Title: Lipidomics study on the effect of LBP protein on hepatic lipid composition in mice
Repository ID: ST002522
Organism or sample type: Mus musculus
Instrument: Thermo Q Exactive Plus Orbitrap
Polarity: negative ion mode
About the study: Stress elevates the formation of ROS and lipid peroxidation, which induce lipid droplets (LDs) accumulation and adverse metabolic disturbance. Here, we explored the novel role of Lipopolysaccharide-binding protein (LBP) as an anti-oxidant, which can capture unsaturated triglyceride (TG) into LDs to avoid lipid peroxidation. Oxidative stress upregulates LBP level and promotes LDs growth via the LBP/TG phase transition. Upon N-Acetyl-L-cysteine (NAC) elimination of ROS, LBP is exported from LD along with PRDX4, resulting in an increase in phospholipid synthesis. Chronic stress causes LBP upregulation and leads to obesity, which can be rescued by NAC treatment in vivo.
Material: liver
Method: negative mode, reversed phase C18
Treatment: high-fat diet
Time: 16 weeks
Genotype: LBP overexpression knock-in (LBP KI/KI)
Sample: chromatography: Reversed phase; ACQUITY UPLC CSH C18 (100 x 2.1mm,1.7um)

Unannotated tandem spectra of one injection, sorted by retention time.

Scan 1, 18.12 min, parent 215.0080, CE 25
214.9583 1
215.0078 100
215.0559 1

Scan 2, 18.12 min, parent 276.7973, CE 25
126.9031 39
276.7971 100

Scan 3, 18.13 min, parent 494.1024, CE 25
154.9340 6
177.9102 7
182.9097 6
220.8505 8
221.9016 5
222.8485 15
456.1263 36
458.1271 100
494.1023 62

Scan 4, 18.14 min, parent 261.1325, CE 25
125.0954 23
126.9032 100
187.0956 51
261.1327 25

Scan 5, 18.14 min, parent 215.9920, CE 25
125.8714 4
144.0073 2
157.8611 4
215.9917 100

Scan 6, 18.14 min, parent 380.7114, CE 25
126.9032 100
380.7114 66

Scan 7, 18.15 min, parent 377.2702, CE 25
104.0342 30
104.9519 100
137.1777 32
155.2007 34
220.8590 32
221.1536 33

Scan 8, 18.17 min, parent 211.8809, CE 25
126.9031 100
211.8806 23

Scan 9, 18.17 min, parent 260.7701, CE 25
125.0952 8
126.9031 100
187.0957 21
260.7700 80

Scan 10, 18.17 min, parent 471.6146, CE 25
97.0639 22
117.0086 4
126.9027 7
159.0651 11
233.1013 10
255.2306 20
313.1716 5
344.7109 100

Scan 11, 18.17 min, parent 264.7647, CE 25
96.9583 29
126.9031 100
220.8106 4
226.9705 7
264.7648 84

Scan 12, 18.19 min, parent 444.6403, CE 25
126.9032 100
